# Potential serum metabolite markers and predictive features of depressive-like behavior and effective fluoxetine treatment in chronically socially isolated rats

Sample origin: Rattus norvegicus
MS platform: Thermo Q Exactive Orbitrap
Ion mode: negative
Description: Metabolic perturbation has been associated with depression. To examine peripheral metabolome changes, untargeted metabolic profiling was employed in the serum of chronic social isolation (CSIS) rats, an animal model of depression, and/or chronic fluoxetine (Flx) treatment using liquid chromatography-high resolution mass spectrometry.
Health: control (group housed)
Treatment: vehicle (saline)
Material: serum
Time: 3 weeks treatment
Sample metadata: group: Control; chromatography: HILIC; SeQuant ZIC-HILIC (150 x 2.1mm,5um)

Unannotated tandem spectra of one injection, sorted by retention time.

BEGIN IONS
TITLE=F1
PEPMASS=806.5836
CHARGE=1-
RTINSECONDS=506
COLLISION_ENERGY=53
78.959 100
806.585 77
255.233 53
746.565 50
283.263 36
256.236 25
492.465 22
282.252 22
507.717 22
706.046 21
281.247 21
441.800 20
165.184 19
END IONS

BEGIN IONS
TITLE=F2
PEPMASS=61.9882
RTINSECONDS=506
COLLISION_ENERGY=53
61.988 100
57.921 1
END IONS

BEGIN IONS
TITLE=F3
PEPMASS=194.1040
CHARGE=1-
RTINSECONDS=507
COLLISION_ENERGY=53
91.973 100
79.957 38
126.088 31
56.964 30
END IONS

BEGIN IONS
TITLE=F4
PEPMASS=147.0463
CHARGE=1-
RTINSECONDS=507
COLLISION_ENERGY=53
50.670 100
91.975 96
93.806 95
112.812 94
57.491 73
END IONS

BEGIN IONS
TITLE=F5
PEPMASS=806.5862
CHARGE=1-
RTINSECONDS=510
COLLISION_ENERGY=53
78.960 100
806.585 84
255.233 47
746.563 44
209.070 19
328.406 18
398.673 18
341.694 17
302.778 17
91.977 16
110.118 16
269.328 15
END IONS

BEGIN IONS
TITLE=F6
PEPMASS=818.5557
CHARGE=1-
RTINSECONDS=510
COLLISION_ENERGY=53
78.959 100
759.541 55
255.233 37
277.218 18
256.237 18
278.221 15
171.104 13
61.988 11
296.232 8
91.066 7
433.737 6
116.066 6
124.127 6
95.875 5
66.883 5
END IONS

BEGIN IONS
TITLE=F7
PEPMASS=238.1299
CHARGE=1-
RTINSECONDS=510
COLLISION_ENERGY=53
79.958 100
89.025 83
94.356 71
131.576 61
135.191 61
147.390 57
76.865 56
76.287 50
57.361 46
58.702 46
59.320 44
51.309 41
END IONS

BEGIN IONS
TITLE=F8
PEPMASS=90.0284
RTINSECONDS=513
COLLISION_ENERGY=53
90.028 100
88.341 5
74.056 4
85.795 4
56.268 4
66.637 4
56.442 4
END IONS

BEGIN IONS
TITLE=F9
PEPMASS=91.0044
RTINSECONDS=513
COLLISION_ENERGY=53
79.689 100
89.074 100
65.707 98
57.683 95
58.005 92
57.573 92
END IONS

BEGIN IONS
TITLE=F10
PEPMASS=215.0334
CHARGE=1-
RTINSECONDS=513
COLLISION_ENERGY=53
91.975 100
120.153 62
50.416 51
END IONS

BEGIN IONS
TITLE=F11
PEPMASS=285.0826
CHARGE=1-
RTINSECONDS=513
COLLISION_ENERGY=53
91.973 100
219.136 94
138.146 92
178.040 90
267.871 82
128.873 79
55.012 77
END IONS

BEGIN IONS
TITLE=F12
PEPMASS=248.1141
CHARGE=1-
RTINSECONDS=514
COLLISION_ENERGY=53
166.975 100
79.003 96
61.891 93
145.130 91
56.990 83
71.079 78
END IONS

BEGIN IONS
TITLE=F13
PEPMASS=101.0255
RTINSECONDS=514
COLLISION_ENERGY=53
73.030 100
55.019 88
85.958 77
76.031 68
66.974 67
59.014 62
53.907 59
END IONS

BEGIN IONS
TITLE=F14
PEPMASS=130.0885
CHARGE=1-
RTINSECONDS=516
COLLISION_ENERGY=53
130.089 100
END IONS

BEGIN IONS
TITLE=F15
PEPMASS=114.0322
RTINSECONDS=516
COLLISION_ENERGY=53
114.032 100
71.025 26
59.025 10
91.976 2
86.033 2
END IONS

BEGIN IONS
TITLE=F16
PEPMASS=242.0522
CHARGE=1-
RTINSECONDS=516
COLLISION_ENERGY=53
61.988 100
233.964 75
66.593 74
226.656 73
144.672 69
54.739 64
END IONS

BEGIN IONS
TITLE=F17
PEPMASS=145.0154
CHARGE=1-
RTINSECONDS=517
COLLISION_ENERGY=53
101.026 100
91.976 49
82.671 49
95.505 47
106.468 47
97.831 43
113.798 42
50.186 38
52.304 37
END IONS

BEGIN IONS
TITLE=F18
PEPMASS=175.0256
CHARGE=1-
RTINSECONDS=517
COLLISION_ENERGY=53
87.010 100
107.282 30
69.035 29
71.974 28
93.732 27
78.576 26
121.416 26
END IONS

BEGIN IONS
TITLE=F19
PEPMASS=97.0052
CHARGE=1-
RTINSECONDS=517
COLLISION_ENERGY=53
97.005 100
94.233 2
END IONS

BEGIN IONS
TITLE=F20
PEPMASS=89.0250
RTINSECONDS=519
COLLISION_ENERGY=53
89.025 100
71.014 2
87.009 2
END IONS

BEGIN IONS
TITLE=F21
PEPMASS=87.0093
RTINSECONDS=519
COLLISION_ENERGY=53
87.010 100
64.606 15
61.380 14
74.786 14
60.983 14
69.668 13
58.462 13
58.350 12
END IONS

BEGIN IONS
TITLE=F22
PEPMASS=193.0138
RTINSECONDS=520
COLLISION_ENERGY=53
138.483 100
106.435 92
114.904 91
96.874 86
80.838 86
77.808 84
59.706 81
57.718 79
55.623 73
END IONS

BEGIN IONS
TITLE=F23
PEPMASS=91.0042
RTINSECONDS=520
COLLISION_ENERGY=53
70.657 100
62.813 78
END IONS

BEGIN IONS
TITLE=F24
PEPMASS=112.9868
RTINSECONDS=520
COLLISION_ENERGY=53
68.996 100
85.030 13
57.034 5
101.081 5
93.052 4
50.897 4
END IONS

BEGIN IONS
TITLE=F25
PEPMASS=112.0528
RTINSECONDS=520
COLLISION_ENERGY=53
112.053 100
91.976 3
54.719 2
69.864 2
66.280 2
64.280 2
51.183 2
55.152 2
62.433 2
51.645 2
END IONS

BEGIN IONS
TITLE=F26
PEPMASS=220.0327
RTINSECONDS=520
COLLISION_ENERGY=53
61.988 100
104.031 22
185.972 20
54.594 17
END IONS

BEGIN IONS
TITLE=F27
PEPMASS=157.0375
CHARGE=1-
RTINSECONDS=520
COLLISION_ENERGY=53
99.010 100
116.036 70
90.844 44
68.251 40
END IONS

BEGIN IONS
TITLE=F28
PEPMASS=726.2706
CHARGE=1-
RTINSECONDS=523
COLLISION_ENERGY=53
272.089 100
93.047 48
187.230 28
243.028 27
288.957 27
END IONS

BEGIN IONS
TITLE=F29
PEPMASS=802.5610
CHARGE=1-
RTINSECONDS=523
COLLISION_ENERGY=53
78.959 100
802.564 83
279.233 59
91.978 41
742.543 40
91.972 38
255.232 28
400.707 24
199.979 21
249.232 19
227.856 18
END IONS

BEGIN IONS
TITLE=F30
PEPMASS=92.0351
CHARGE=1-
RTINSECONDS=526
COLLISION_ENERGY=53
92.035 100
78.258 7
75.024 7
51.527 7
60.654 6
52.396 6
END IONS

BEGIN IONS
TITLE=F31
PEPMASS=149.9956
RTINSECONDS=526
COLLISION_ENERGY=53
91.973 100
149.996 81
53.937 36
64.997 33
END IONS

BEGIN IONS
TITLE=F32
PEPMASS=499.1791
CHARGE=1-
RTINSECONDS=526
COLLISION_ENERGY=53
272.089 100
93.047 33
424.879 16
422.945 16
381.399 15
340.858 15
202.074 14
110.918 13
63.930 13
56.891 12
55.084 12
END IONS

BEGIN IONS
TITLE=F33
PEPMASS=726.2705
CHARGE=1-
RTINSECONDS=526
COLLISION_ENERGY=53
272.089 100
495.907 91
273.093 90
468.208 90
414.363 86
64.923 65
END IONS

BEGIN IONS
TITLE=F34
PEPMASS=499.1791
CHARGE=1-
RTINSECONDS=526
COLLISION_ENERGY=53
434.360 100
206.871 92
410.465 85
203.253 84
467.214 82
108.101 74
END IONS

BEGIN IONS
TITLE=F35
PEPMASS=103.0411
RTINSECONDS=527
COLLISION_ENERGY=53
59.014 100
103.041 95
91.973 89
73.030 58
91.979 56
57.034 39
END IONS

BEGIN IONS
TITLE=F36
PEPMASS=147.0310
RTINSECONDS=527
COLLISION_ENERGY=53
147.031 100
87.009 96
85.030 70
107.885 31
END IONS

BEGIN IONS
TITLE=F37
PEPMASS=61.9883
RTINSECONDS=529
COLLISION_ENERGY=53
61.988 100
END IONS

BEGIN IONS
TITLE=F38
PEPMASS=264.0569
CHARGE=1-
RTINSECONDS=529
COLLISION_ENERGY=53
91.974 100
215.904 70
99.056 63
66.009 62
58.012 56
96.035 56
59.013 48
END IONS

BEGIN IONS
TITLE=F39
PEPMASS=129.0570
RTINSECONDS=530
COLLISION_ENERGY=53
84.943 100
101.294 70
72.968 58
104.505 56
84.648 50
52.138 50
END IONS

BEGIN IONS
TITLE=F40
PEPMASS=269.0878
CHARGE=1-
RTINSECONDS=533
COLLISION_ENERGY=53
63.071 100
204.450 96
258.944 96
80.502 95
65.359 88
147.885 87
104.427 85
71.493 78
END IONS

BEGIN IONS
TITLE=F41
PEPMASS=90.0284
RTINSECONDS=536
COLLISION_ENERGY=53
90.029 100
87.890 5
72.017 4
67.207 4
54.617 3
53.453 3
END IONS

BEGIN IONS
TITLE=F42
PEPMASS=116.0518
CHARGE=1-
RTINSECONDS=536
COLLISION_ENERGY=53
116.052 100
111.564 2
65.689 2
50.033 2
63.173 2
END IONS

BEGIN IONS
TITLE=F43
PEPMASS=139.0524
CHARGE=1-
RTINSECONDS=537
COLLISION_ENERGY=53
95.062 100
80.038 82
139.053 48
121.042 39
END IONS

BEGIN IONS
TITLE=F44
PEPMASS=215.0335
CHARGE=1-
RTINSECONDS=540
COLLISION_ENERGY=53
91.977 100
91.972 88
138.065 86
60.175 74
119.684 73
76.356 64
64.148 62
END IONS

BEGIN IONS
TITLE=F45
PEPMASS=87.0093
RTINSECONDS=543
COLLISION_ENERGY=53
87.009 100
81.463 25
81.379 24
70.235 22
75.961 21
79.941 20
54.198 18
END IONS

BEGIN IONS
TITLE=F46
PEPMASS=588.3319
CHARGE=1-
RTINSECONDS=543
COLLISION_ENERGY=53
529.313 100
78.959 95
59.014 9
304.236 8
528.309 8
168.044 4
91.974 4
303.232 3
152.997 3
END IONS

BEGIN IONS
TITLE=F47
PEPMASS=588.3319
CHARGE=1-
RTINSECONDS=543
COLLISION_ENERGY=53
78.959 100
530.321 88
305.249 35
91.973 7
59.014 7
168.044 6
80.964 4
152.997 4
528.303 4
523.007 3
91.978 3
127.866 3
256.040 3
72.928 2
79.929 2
END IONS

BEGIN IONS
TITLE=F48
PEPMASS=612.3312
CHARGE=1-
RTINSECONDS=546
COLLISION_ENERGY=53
78.959 100
554.325 52
91.973 5
168.044 5
152.997 4
59.014 4
91.978 3
514.242 3
278.024 3
186.185 2
372.159 2
353.171 2
439.299 2
207.050 2
END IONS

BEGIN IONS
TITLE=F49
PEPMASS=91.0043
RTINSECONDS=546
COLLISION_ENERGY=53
63.244 100
59.625 96
85.120 90
85.228 90
61.057 86
END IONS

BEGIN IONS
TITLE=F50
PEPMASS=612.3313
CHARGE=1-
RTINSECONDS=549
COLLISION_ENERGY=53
78.959 100
91.976 83
89.025 64
553.312 40
91.971 36
340.874 33
551.077 29
172.871 28
85.996 24
69.937 23
51.061 22
END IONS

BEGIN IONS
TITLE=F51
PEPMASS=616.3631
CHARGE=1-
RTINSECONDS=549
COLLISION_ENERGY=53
78.959 100
103.062 65
337.709 63
343.746 62
91.973 59
82.952 53
END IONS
